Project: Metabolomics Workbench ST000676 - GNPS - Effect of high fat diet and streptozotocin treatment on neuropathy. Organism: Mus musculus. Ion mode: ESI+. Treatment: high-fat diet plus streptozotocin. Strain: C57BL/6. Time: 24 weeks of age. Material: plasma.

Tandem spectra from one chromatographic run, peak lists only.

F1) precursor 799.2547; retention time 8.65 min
60-100% at m/z 799.2535.
5-25% at m/z 59.0619	149.0229	391.2843	392.2923.
0-5% at m/z 113.1331	114.1338	150.0260	167.0311	184.0741	261.1384	262.1565	279.1580	280.1503	280.1672	409.3210	521.4990	554.4506	628.4587	636.5945	698.5610	737.4453	797.0197	797.0775.

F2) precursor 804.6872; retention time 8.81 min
60-100% at m/z 413.2657	414.2703	804.6866.
5-25% at m/z 102.1273	703.5604	744.4744	745.4810.
0-5% at m/z 100.1110	184.0736	301.1426	369.3582	375.1765	376.1908	401.3001	412.9535	621.4827	621.5057	703.5933	744.4525	745.5118.

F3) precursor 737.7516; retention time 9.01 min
60-100% at m/z 737.7542.
5-25% at m/z 88.1121	632.6367	650.6432	702.5786.
0-5% at m/z 59.0619	264.2677	383.3733	384.3712	431.2844	432.2901	579.5394	614.6298	684.5749	720.5494	720.6269	735.4312.

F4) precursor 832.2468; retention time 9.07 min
60-100% at m/z 832.2455.
5-25% at m/z 281.0498	355.0694.
0-5% at m/z 147.0633	184.0714	207.0292	221.0823	266.9981	295.1019	341.0168	400.9859	415.0359	429.0899	489.0552	503.1075	577.1276	649.5141	773.5084	815.2170	829.5964.

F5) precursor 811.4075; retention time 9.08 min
60-100% at m/z 811.4088.
25-60% at m/z 709.3828.
5-25% at m/z 184.0721.
0-5% at m/z 185.0755	693.3553.

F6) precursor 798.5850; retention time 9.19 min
60-100% at m/z 391.2845	798.5815.
5-25% at m/z 149.0224	279.1574	780.5586.
0-5% at m/z 113.1324	167.0334	184.0730	261.1460	408.3104.

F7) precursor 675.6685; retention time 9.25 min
60-100% at m/z 640.6299.
25-60% at m/z 360.3525.
5-25% at m/z 675.6674.
0-5% at m/z 658.6419.

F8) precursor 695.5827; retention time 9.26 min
60-100% at m/z 580.5394	695.5840.
5-25% at m/z 327.2477	369.3520.
0-5% at m/z 309.2411	579.5345.

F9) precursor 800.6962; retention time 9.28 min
60-100% at m/z 392.2885	740.6329.
25-60% at m/z 391.2865	393.2930	680.6220	782.5634.
5-25% at m/z 88.1119	149.0224	150.0253	167.0330	184.0728	369.3516	409.3183	682.6239	696.5812	696.6057	699.5102	741.6361	759.4911	759.5696	783.5297.
0-5% at m/z 143.1200	168.0374	261.1463	263.1572	279.1554	280.1604	337.2370	360.3568	460.3477	640.6467	641.6273	738.5712	747.5333	759.6013	764.6007.

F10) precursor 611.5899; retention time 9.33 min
60-100% at m/z 593.5858.
5-25% at m/z 313.2677	313.2834	341.3102	594.5891.
0-5% at m/z 576.5051	576.5743.

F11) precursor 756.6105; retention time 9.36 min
60-100% at m/z 756.6099.
5-25% at m/z 337.2432	696.5944.
0-5% at m/z 184.0707	343.2348	355.2595	369.3497	397.2879	688.5734.

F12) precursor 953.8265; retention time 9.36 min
60-100% at m/z 640.6284.
25-60% at m/z 279.1583	675.6697.
5-25% at m/z 205.0845	360.3497	658.6550.
0-5% at m/z 149.0226	429.3828	846.5560	918.7261	936.7739.

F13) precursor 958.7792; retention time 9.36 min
60-100% at m/z 680.6234	958.7807.
25-60% at m/z 301.1411.

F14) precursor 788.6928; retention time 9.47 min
60-100% at m/z 788.6888.
5-25% at m/z 102.1272	184.0720.
0-5% at m/z 101.1092	185.0753	369.3514	484.6570	489.3909	491.4086	493.4255	517.4250	573.4940	599.5122	601.5169	687.5717	771.6507.

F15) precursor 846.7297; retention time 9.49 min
60-100% at m/z 846.7326.
5-25% at m/z 759.5792.
0-5% at m/z 184.0728	184.1427	429.3657	474.3304	542.4893	696.6409	744.6390	758.5815	785.6880	786.4324	786.5599	786.6784	787.5500	788.6194	796.6530	804.6729	828.7653	829.7888	829.8289	844.0228.

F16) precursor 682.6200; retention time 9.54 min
60-100% at m/z 367.3341	682.6230.
5-25% at m/z 369.3473	370.3537	385.3466	647.5745	665.4686	665.5800.
0-5% at m/z 295.2241	296.2320	371.3657	497.2812	553.3444	609.3937	664.6243.

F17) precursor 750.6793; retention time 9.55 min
60-100% at m/z 750.6746.
5-25% at m/z 88.1121.
0-5% at m/z 733.6196	733.6949.

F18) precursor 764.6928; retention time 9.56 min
60-100% at m/z 579.5366.
25-60% at m/z 102.1278	617.1824.
5-25% at m/z 369.3509	413.2639	493.4297	682.6302	746.7453	762.1306.
0-5% at m/z 88.1111	184.0752	319.2259	340.2884	465.4023	467.4058	575.4897	616.1754	642.9467	669.5602	687.5997	702.6213	747.7859.

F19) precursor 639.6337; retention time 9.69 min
60-100% at m/z 621.6242	639.6308.
25-60% at m/z 313.2731	341.3070	622.3149.
5-25% at m/z 249.1028	369.3164	369.3471	383.3108	454.1256	510.2162	566.2653	621.5671	621.5907	622.2570	622.3557.
0-5% at m/z 71.0888	340.3015	413.2732	621.3086	622.4718	622.6028.

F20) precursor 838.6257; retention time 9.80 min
60-100% at m/z 838.6282.
5-25% at m/z 761.5112	773.5407	791.5564.
0-5% at m/z 184.0748	521.2654	533.7492	549.3032	565.4769	565.5184	778.6184	779.5940	780.5520	780.5850	803.6083	821.6014	821.6376	835.9327.

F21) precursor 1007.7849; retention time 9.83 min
60-100% at m/z 1007.7905.
5-25% at m/z 947.7116	949.7227	990.8610.
0-5% at m/z 59.0622	429.3663	621.4982	623.5049	923.7015	925.7197	947.6248	963.7251	1004.5781.

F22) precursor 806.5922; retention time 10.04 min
60-100% at m/z 184.0722.
25-60% at m/z 509.4543	533.4568	535.4703	547.4708	561.4866.
5-25% at m/z 313.2785	414.2675	507.4410	519.4556	521.4570	549.4935	550.5583	551.5054	563.5002	575.5046	589.5298	623.5068	789.4919	789.7109	803.9875.
0-5% at m/z 771.6669.

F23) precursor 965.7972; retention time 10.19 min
60-100% at m/z 965.8038.
25-60% at m/z 429.3720.
5-25% at m/z 430.3818	445.3662	488.4338.
0-5% at m/z 59.0613	487.4201	503.4243	504.4287	951.7455.

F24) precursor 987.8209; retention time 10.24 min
60-100% at m/z 987.8184.
5-25% at m/z 902.7386	927.7353	929.7542.
0-5% at m/z 59.0621	510.4139	601.5271	621.5013	623.5098	625.5229	649.5272	905.7613	928.7354	943.7538	955.7818	984.6514.

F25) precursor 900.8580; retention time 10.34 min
60-100% at m/z 601.5155	602.5254	603.5289	883.7715.
25-60% at m/z 576.5097	577.5138	600.5098	604.5408	605.5443	626.5269	627.5302.
5-25% at m/z 575.5033	578.5216	579.5269	596.8601	597.8652	599.5044	612.8870	613.8957	625.5190	628.5388	629.5452	865.7604	897.9206.
0-5% at m/z 261.2212	262.2251	263.2355	289.2530	290.2567	339.2896	340.2953	574.4929	598.4955	882.7670.

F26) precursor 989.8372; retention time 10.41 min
60-100% at m/z 989.8356.
5-25% at m/z 904.7476	929.7439	931.7738.
0-5% at m/z 59.0618	853.7291	907.7541	930.7130	945.7391.

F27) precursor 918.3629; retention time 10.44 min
60-100% at m/z 613.8925	918.3558.
25-60% at m/z 612.8868	614.9007.
0-5% at m/z 611.9351	615.8956	915.4239.

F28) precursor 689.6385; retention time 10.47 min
60-100% at m/z 369.3528	370.3566.
0-5% at m/z 147.1161	161.1315	243.2109	367.3381	368.3391	672.5820.

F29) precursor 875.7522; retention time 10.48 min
60-100% at m/z 575.5039	576.5073	577.5189	578.5222	601.5197	602.5233.
25-60% at m/z 604.5378	858.7675.
5-25% at m/z 263.2377	603.5374	840.7586	873.0020.
0-5% at m/z 239.2368	245.2274	264.2405	265.2533	266.2565	313.2744	314.2776	339.2903	340.2916	573.4871	574.4939.

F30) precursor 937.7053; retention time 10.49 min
60-100% at m/z 919.8733.
25-60% at m/z 879.7441	937.7064.
5-25% at m/z 264.2675	591.5335	592.5402	615.6245.
0-5% at m/z 265.2715	614.6144	638.5204	650.5303	920.7921.

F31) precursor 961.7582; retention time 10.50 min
60-100% at m/z 879.7474.
25-60% at m/z 961.7498.
5-25% at m/z 613.8946.
0-5% at m/z 102.1274	614.9031	633.6418	926.7889	943.8849	944.8099.

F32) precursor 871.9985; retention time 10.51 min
60-100% at m/z 719.5798	784.5898.
25-60% at m/z 600.5142	813.6471.
5-25% at m/z 573.4792	784.5289	784.5527.

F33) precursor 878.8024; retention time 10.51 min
60-100% at m/z 878.8008.
5-25% at m/z 577.5087	578.5174	579.5199	580.5304	603.5278	604.5274	605.5357.
0-5% at m/z 575.4926	576.5050	581.5306	583.5413	601.5047	602.5263	606.5294	720.5746	720.6177	843.7473	861.7657	861.8102	875.9893.

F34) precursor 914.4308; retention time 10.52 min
60-100% at m/z 609.8694	610.8749	611.8817.
25-60% at m/z 612.8873.
5-25% at m/z 608.8613	613.8931.
0-5% at m/z 614.8944	911.4102.

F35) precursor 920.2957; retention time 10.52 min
60-100% at m/z 614.8973	615.8995.
25-60% at m/z 613.8934.
5-25% at m/z 616.9006.
0-5% at m/z 612.8894.

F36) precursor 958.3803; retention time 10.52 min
60-100% at m/z 958.3771.
0-5% at m/z 59.0611	88.1114	102.1276	611.8773.

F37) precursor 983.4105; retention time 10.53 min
60-100% at m/z 983.4054.
5-25% at m/z 88.1122.
0-5% at m/z 923.3056	924.2977	924.3364.

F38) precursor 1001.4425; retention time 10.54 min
60-100% at m/z 1001.4395.
5-25% at m/z 102.1266.
0-5% at m/z 102.0894	103.1314	103.1384	104.0672	651.5183	654.5378	655.5565	655.5824	656.5665	679.5382	832.5305	919.2456	919.2829	919.3141	920.6026	923.3240	934.6011	984.8044	984.8333.

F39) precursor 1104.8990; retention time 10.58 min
60-100% at m/z 391.2843	627.5373	1027.8240	1087.9878.
25-60% at m/z 369.3656	496.3444	603.5291	714.6201	909.5145	937.5577	955.6328	1009.5843	1009.6241	1023.6484	1027.8557	1069.7230	1087.8782.
5-25% at m/z 113.1352	184.0702	369.3459	577.4944	577.5040	599.5364	601.5165	629.5477	653.5428	757.5339	825.7786	895.5021	982.7915	1044.8324	1055.8022	1069.6713	1087.6753	1087.7449	1087.9395.

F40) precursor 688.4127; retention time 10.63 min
60-100% at m/z 369.3516.
5-25% at m/z 367.3372	391.2884	671.5743.
0-5% at m/z 161.1271	241.1933	277.2187	309.2519	393.2915.
